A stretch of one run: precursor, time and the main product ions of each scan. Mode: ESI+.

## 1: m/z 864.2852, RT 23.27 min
207.072 (7), 237.024 (100), 238.026 (33), 239.019 (27), 311.129 (10), 312.117 (5), 313.136 (4), 355.001 (6), 357.077 (4), 371.092 (7), 372.158 (4), 373.111 (5), 385.121 (4), 387.136 (4), 447.077 (5), 461.082 (5), 535.144 (4), 609.195 (5), 681.827 (4), 683.111 (4), 804.661 (18), 805.594 (14)

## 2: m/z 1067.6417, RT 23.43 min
843.391 (4), 899.456 (23), 955.518 (100), 1011.581 (11), 1067.639 (2)

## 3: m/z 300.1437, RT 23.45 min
124.085 (2), 126.095 (10), 128.865 (2), 139.088 (5), 155.040 (3), 158.107 (3), 168.081 (5), 175.175 (3), 177.192 (5), 186.977 (1), 199.060 (8), 203.093 (6), 223.147 (3), 226.131 (3), 247.031 (4), 282.293 (37), 283.312 (100), 285.870 (5)

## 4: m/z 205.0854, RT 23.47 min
113.992 (62), 205.084 (100)

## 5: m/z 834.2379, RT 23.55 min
147.066 (10), 149.045 (13), 184.073 (100), 221.084 (23), 222.085 (5), 223.080 (6), 225.042 (8), 266.999 (8), 281.051 (23), 282.052 (6), 283.048 (11), 285.010 (5), 299.062 (8), 300.063 (4), 341.018 (10), 342.019 (4), 343.017 (6), 355.070 (30), 356.070 (15), 357.067 (22), 359.030 (4), 417.036 (5)

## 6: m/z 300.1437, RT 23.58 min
138.063 (29), 168.180 (28), 214.169 (54), 216.122 (17), 219.014 (57), 226.190 (14), 232.022 (18), 240.077 (100), 241.076 (100), 242.153 (28), 246.024 (16), 276.099 (45), 283.344 (85)

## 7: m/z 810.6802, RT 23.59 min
107.979 (11), 119.935 (12), 133.086 (22), 184.073 (100), 247.206 (17), 262.253 (60), 290.904 (10), 291.227 (13), 344.103 (9), 394.827 (13), 573.857 (12), 601.848 (11), 627.591 (28), 745.508 (21), 751.564 (12), 783.710 (14), 796.303 (10)

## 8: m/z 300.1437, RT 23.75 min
89.098 (12), 123.966 (27), 154.985 (29), 187.195 (11), 203.992 (6), 215.036 (4), 218.180 (8), 240.262 (85), 245.083 (8), 258.266 (8), 266.238 (14), 272.290 (24), 282.297 (36), 283.261 (100)

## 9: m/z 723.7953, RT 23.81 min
119.060 (1), 195.092 (7), 196.098 (2), 213.125 (35), 229.239 (2), 286.253 (11), 329.259 (2), 423.323 (85), 424.327 (7), 512.593 (4), 513.598 (100)

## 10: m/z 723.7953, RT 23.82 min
286.231 (16), 423.298 (85), 424.294 (8), 512.576 (5), 513.594 (100), 705.545 (1), 706.468 (4)

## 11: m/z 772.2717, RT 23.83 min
147.066 (19), 149.045 (31), 167.055 (2), 207.032 (27), 209.012 (4), 221.084 (100), 225.043 (39), 239.095 (18), 266.999 (1), 281.051 (41), 285.009 (1), 295.103 (24), 299.062 (17), 313.114 (2), 341.018 (2), 355.070 (10), 369.122 (10)

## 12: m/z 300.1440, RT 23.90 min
106.147 (7), 122.105 (4), 240.089 (54), 241.278 (41), 243.225 (7), 255.219 (9), 257.911 (24), 261.850 (4), 264.074 (14), 270.212 (55), 272.182 (13), 282.333 (100), 283.215 (97)

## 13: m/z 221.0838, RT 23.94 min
73.077 (7), 81.006 (3), 109.047 (1), 111.027 (4), 117.095 (3), 122.146 (2), 133.120 (7), 138.970 (1), 147.142 (3), 153.187 (2), 161.130 (14), 161.958 (10), 165.053 (100), 175.055 (8), 179.141 (10), 180.169 (5), 185.063 (3), 193.153 (20), 198.172 (2), 203.206 (34), 204.020 (5), 208.989 (19)

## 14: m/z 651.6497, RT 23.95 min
282.306 (2), 341.362 (4), 367.279 (2), 369.455 (2), 421.333 (1), 534.782 (1), 591.527 (4), 593.586 (100), 594.427 (4), 595.478 (4), 609.791 (1), 615.629 (4), 633.644 (49), 634.486 (8), 641.623 (3), 642.665 (2)

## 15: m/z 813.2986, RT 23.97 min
183.996 (46), 632.614 (40), 633.563 (12), 650.663 (38), 651.715 (85), 665.406 (13), 753.561 (40), 754.900 (27), 755.720 (32), 758.750 (9), 766.679 (10), 767.295 (12), 770.170 (10), 771.055 (10), 771.730 (24), 775.495 (12), 777.436 (35), 778.606 (11), 779.570 (10), 794.592 (54), 795.652 (100), 796.597 (32)

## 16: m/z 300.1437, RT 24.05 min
99.000 (22), 109.099 (27), 158.043 (16), 198.177 (17), 206.108 (15), 212.158 (53), 238.987 (29), 240.125 (26), 245.070 (55), 256.315 (11), 259.326 (10), 276.901 (8), 282.048 (38), 283.200 (100)

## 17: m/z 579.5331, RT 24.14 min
123.145 (3), 125.142 (1), 137.179 (3), 151.153 (2), 165.205 (2), 179.161 (1), 221.188 (1), 239.250 (17), 249.242 (3), 267.251 (13), 297.332 (1), 301.136 (1), 323.377 (1), 579.540 (100)

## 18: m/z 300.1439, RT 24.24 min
68.994 (12), 95.090 (8), 106.099 (43), 135.039 (5), 177.980 (11), 180.053 (16), 188.008 (8), 240.107 (22), 241.019 (43), 242.098 (38), 243.245 (15), 245.178 (15), 258.238 (18), 259.138 (41), 263.938 (11), 268.208 (7), 282.345 (100), 283.200 (86)

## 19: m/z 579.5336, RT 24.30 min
123.079 (3), 125.084 (1), 137.071 (3), 151.069 (2), 221.249 (2), 239.205 (18), 240.177 (1), 249.247 (2), 267.249 (12), 268.175 (1), 301.104 (17), 325.331 (1), 327.000 (1), 403.096 (2), 453.209 (3), 469.399 (1), 521.405 (2), 561.440 (3), 562.515 (1), 563.368 (1), 570.577 (1), 579.527 (100)

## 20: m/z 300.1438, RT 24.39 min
111.047 (4), 122.105 (7), 150.106 (5), 168.163 (11), 171.093 (10), 225.223 (11), 239.169 (8), 240.110 (31), 241.186 (3), 242.288 (3), 245.165 (3), 254.295 (6), 258.201 (2), 265.230 (24), 272.208 (16), 282.250 (65), 283.267 (100)

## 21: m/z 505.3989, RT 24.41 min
253.021 (49), 281.199 (6), 301.223 (4), 334.813 (5), 365.056 (6), 386.870 (7), 407.245 (27), 408.288 (5), 445.162 (10), 447.196 (21), 447.996 (6), 460.049 (6), 463.145 (6), 469.122 (17), 476.562 (8), 477.455 (8), 487.294 (35), 488.264 (17), 489.209 (5), 496.755 (73), 497.406 (11), 505.406 (100)

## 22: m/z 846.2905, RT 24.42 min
147.066 (19), 149.045 (32), 167.055 (2), 207.032 (31), 209.012 (4), 221.084 (100), 225.043 (44), 227.021 (1), 239.095 (19), 266.999 (2), 281.051 (42), 285.009 (2), 295.103 (23), 299.062 (16), 313.114 (2), 341.018 (3), 355.070 (11), 359.030 (1), 369.122 (8)

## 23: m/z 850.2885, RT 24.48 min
147.066 (27), 149.045 (44), 151.042 (13), 207.032 (38), 208.032 (13), 209.029 (16), 221.084 (100), 222.085 (41), 223.081 (51), 225.043 (40), 226.043 (17), 227.039 (24), 239.095 (16), 241.091 (10), 281.051 (25), 282.051 (16), 283.048 (34), 295.104 (13), 297.100 (12), 299.061 (12), 301.060 (15), 357.068 (10)

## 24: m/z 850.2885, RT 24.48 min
206.952 (28), 209.036 (24), 221.057 (94), 222.076 (41), 223.052 (75), 224.121 (17), 225.047 (13), 281.061 (23), 282.021 (20), 283.007 (28), 294.995 (81), 296.038 (48), 297.034 (82), 298.004 (17), 299.120 (15), 369.081 (46), 370.050 (52), 371.057 (100), 372.056 (46), 373.155 (30), 445.157 (13), 833.108 (82)

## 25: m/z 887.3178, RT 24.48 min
184.073 (4), 673.060 (3), 796.574 (6), 797.578 (5), 852.582 (4), 853.581 (3), 868.615 (100), 869.616 (77)

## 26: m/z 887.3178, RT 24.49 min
796.582 (7), 797.658 (8), 828.805 (3), 850.942 (6), 851.721 (5), 868.635 (84), 869.722 (100), 870.630 (5), 878.371 (3)

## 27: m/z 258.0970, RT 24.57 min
95.105 (12), 124.085 (16), 156.175 (12), 168.160 (16), 169.874 (7), 172.165 (6), 178.079 (9), 179.092 (6), 198.186 (38), 199.144 (10), 200.025 (13), 200.944 (11), 202.086 (12), 212.270 (24), 214.085 (6), 216.006 (5), 220.003 (8), 225.258 (15), 226.192 (11), 239.108 (17), 240.175 (41), 241.217 (100)

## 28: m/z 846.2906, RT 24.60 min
147.066 (20), 149.045 (22), 164.147 (1), 167.055 (2), 168.945 (1), 207.032 (24), 209.012 (3), 221.084 (100), 225.043 (35), 239.095 (18), 281.051 (33), 285.010 (2), 295.103 (38), 299.061 (14), 313.116 (2), 349.911 (1), 355.070 (11), 369.123 (15), 398.432 (1), 554.011 (1), 808.297 (1)

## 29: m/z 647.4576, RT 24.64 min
291.152 (1), 347.166 (3), 385.225 (5), 403.225 (1), 441.308 (37), 442.227 (1), 479.367 (1), 535.286 (1), 591.408 (12), 629.648 (1), 630.546 (2), 647.450 (100)

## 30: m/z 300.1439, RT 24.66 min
106.097 (16), 118.075 (13), 150.004 (10), 159.112 (17), 168.150 (5), 236.102 (11), 240.100 (12), 242.294 (25), 245.232 (18), 257.241 (7), 258.146 (6), 265.223 (14), 282.212 (100), 283.241 (70)

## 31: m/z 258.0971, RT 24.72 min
90.124 (16), 119.103 (6), 121.156 (7), 141.073 (13), 169.161 (12), 176.139 (6), 181.921 (8), 184.058 (22), 186.123 (16), 197.191 (7), 198.113 (32), 198.970 (13), 199.908 (30), 200.982 (44), 202.173 (14), 216.132 (18), 217.073 (17), 217.923 (9), 222.152 (12), 223.269 (12), 240.159 (100), 241.111 (91)

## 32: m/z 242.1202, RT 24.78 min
100.063 (12), 121.080 (8), 130.144 (7), 139.996 (5), 143.144 (7), 153.175 (11), 154.089 (3), 156.149 (4), 164.047 (3), 168.157 (3), 170.176 (17), 179.160 (5), 182.012 (100), 183.138 (38), 184.239 (5), 197.230 (8), 200.106 (29), 212.077 (4), 213.215 (4), 214.136 (8), 224.101 (77), 225.199 (8)

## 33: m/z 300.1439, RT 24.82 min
142.860 (6), 168.085 (14), 172.190 (6), 199.164 (11), 200.159 (6), 201.219 (14), 227.030 (6), 232.098 (22), 239.924 (11), 242.054 (3), 242.941 (8), 245.049 (16), 258.289 (7), 272.291 (13), 282.236 (100), 283.323 (38), 284.086 (14)

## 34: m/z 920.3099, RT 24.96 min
147.066 (22), 149.045 (36), 167.055 (2), 207.032 (34), 209.012 (5), 221.084 (100), 225.043 (45), 239.095 (19), 266.999 (3), 281.051 (46), 285.009 (2), 295.103 (19), 299.062 (20), 313.113 (1), 341.018 (4), 355.070 (10), 359.029 (2), 369.122 (6)

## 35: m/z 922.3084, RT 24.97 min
147.066 (25), 149.045 (36), 207.032 (36), 208.032 (8), 209.013 (5), 209.028 (7), 221.084 (100), 222.085 (23), 223.081 (19), 225.043 (47), 226.043 (10), 227.039 (9), 239.095 (19), 240.095 (6), 281.051 (42), 282.052 (12), 283.049 (11), 295.103 (15), 297.100 (6), 299.062 (18), 300.061 (5), 355.070 (8)

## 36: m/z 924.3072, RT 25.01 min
147.066 (27), 149.045 (45), 150.044 (9), 151.041 (11), 207.032 (39), 208.033 (10), 209.029 (15), 221.084 (100), 222.085 (38), 223.081 (46), 225.043 (40), 226.043 (18), 227.039 (23), 239.095 (15), 241.091 (10), 281.051 (28), 282.051 (19), 283.048 (26), 295.103 (11), 297.100 (12), 299.062 (11), 301.060 (10)

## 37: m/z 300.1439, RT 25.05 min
107.044 (9), 114.046 (9), 168.010 (14), 180.033 (23), 195.135 (6), 203.092 (9), 212.190 (50), 223.173 (12), 241.165 (9), 282.182 (100), 283.190 (60)

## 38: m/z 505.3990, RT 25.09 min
239.139 (5), 252.987 (48), 269.068 (10), 386.887 (5), 389.009 (8), 406.282 (7), 407.656 (8), 416.190 (6), 445.173 (12), 446.228 (5), 447.264 (10), 448.159 (6), 461.396 (6), 462.750 (5), 469.099 (7), 470.458 (5), 471.524 (8), 487.405 (51), 488.560 (36), 496.846 (46), 497.524 (17), 505.396 (100)

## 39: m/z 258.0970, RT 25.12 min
71.047 (9), 124.118 (10), 149.088 (7), 150.973 (8), 155.916 (12), 158.117 (6), 171.133 (15), 172.961 (5), 180.971 (10), 183.230 (10), 184.230 (6), 198.027 (61), 199.059 (10), 199.984 (60), 201.220 (14), 214.123 (12), 216.206 (22), 217.003 (14), 230.145 (32), 239.226 (47), 240.239 (100), 241.180 (31)

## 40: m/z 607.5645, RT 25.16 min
137.151 (2), 151.170 (1), 165.178 (1), 193.159 (1), 249.266 (4), 267.193 (17), 325.353 (1), 355.016 (1), 495.257 (2), 547.353 (2), 548.529 (1), 549.355 (1), 551.282 (21), 571.195 (1), 588.588 (1), 589.504 (2), 590.346 (1), 607.572 (100)

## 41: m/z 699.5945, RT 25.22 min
251.273 (1), 269.249 (6), 357.271 (49), 375.250 (15), 385.268 (2), 411.314 (2), 429.268 (100), 447.342 (2), 681.526 (52)

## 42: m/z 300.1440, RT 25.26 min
140.072 (3), 146.917 (1), 170.860 (2), 174.178 (2), 180.790 (3), 181.953 (3), 189.138 (5), 197.135 (3), 200.125 (1), 236.270 (4), 242.110 (4), 254.174 (2), 258.161 (2), 282.162 (4), 283.327 (14), 300.145 (100)

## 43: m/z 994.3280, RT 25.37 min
147.066 (21), 149.045 (37), 167.055 (2), 207.033 (36), 209.012 (6), 221.084 (100), 225.043 (48), 239.095 (20), 266.999 (3), 281.051 (49), 285.010 (3), 295.103 (16), 299.062 (21), 313.114 (1), 341.018 (4), 355.070 (11), 359.029 (2), 369.122 (5)

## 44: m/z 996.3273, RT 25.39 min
147.066 (25), 149.045 (41), 207.032 (35), 208.032 (8), 209.013 (5), 209.027 (5), 221.084 (100), 222.085 (24), 223.081 (16), 225.043 (51), 226.043 (10), 227.039 (8), 239.095 (20), 240.096 (5), 281.051 (44), 282.051 (14), 283.048 (12), 295.103 (13), 299.062 (18), 300.062 (5), 301.059 (4), 355.071 (7)

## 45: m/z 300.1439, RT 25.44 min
90.087 (19), 106.141 (10), 125.053 (12), 151.019 (23), 169.120 (30), 180.195 (9), 189.145 (29), 240.094 (21), 245.266 (13), 256.013 (12), 257.120 (6), 258.190 (9), 282.206 (46), 283.328 (100)

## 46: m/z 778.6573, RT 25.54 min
646.557 (2), 718.712 (2), 720.554 (2), 731.529 (7), 742.780 (11), 743.569 (100), 760.631 (16), 761.557 (34), 762.681 (2), 763.421 (2)

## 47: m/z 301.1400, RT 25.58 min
171.093 (9), 200.768 (10), 214.084 (4), 227.174 (7), 240.257 (100), 245.089 (22), 258.918 (6), 265.259 (5), 283.196 (18)

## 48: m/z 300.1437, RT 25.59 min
171.019 (29), 193.101 (12), 208.005 (14), 214.923 (31), 222.267 (10), 239.191 (22), 240.109 (22), 243.108 (7), 245.042 (62), 254.177 (12), 263.198 (15), 272.024 (54), 280.954 (16), 282.177 (64), 283.234 (100)

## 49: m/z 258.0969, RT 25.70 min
59.082 (8), 71.072 (11), 109.050 (13), 111.052 (6), 143.073 (5), 149.112 (5), 157.994 (8), 175.012 (7), 187.096 (9), 190.162 (7), 198.061 (24), 199.056 (27), 199.947 (14), 201.107 (31), 202.087 (10), 215.186 (6), 216.152 (10), 216.978 (17), 223.115 (5), 237.289 (6), 240.232 (100), 241.204 (50)

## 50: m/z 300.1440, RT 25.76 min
169.205 (8), 183.967 (47), 233.095 (20), 236.146 (9), 239.952 (16), 245.273 (100), 246.289 (10), 254.183 (16), 261.986 (17), 265.298 (77), 267.173 (68), 272.273 (27), 281.113 (45), 282.294 (52), 283.267 (84), 285.032 (16)

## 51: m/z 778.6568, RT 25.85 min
136.167 (4), 153.866 (4), 171.119 (8), 184.073 (100), 221.050 (4), 320.948 (4), 348.167 (4), 496.049 (3), 496.087 (3), 553.338 (4), 636.750 (4), 766.884 (3)

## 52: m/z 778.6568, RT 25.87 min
184.088 (2), 459.365 (1), 713.620 (1), 718.573 (3), 720.780 (1), 731.575 (6), 743.060 (10), 743.672 (100), 760.079 (2), 760.852 (12), 761.662 (28), 762.972 (3)

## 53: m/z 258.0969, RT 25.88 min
89.086 (11), 95.118 (8), 104.102 (9), 128.103 (14), 146.192 (9), 156.113 (7), 168.206 (10), 173.216 (23), 183.176 (22), 184.215 (8), 185.962 (25), 197.013 (12), 199.044 (18), 200.110 (15), 213.186 (13), 215.227 (16), 216.125 (11), 224.139 (7), 230.204 (20), 240.149 (100), 241.261 (34), 256.309 (10)

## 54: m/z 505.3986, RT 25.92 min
188.152 (10), 189.203 (11), 205.254 (8), 206.111 (23), 252.966 (100), 269.016 (21), 321.000 (13), 365.277 (12), 410.876 (9), 445.202 (16), 446.770 (21), 447.390 (12), 448.034 (11), 449.296 (81), 459.466 (64), 462.978 (12), 467.706 (10), 468.882 (10), 470.311 (10), 487.385 (95), 488.433 (38), 497.039 (62)

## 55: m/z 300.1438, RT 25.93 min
111.005 (4), 153.981 (31), 171.129 (7), 232.178 (23), 242.224 (31), 245.178 (25), 255.165 (15), 258.040 (56), 270.271 (25), 282.200 (70), 283.031 (100), 284.828 (20)

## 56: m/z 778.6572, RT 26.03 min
507.464 (2), 646.461 (1), 718.744 (1), 731.566 (6), 743.533 (100), 744.152 (3), 760.620 (13), 761.574 (28), 762.480 (1), 763.401 (1)

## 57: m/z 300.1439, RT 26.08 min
119.039 (13), 126.156 (51), 143.961 (25), 206.235 (12), 220.236 (36), 239.181 (59), 240.200 (52), 245.076 (97), 264.273 (27), 265.099 (49), 282.012 (100), 283.326 (68)

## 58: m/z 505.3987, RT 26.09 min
221.065 (6), 253.051 (100), 254.094 (6), 266.992 (6), 269.083 (9), 281.078 (11), 282.046 (6), 283.060 (13), 341.786 (6), 362.919 (5), 416.948 (17), 420.278 (5), 437.283 (6), 445.269 (8), 447.228 (14), 463.247 (6), 470.363 (6), 482.993 (6), 487.547 (31), 488.341 (30), 496.740 (42), 497.400 (15)

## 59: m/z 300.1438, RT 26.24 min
167.996 (13), 200.117 (19), 203.099 (21), 206.183 (18), 214.095 (7), 227.168 (11), 241.220 (16), 242.137 (43), 258.233 (14), 265.053 (32), 282.285 (65), 283.200 (100)

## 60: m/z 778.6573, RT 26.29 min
125.051 (5), 153.039 (4), 171.120 (13), 174.171 (4), 184.073 (100), 187.116 (4), 258.909 (4), 262.762 (4), 445.128 (5), 472.303 (5), 507.440 (13), 568.720 (4), 629.845 (4), 759.645 (5)

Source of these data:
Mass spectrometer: LTQ Velos ETD
Run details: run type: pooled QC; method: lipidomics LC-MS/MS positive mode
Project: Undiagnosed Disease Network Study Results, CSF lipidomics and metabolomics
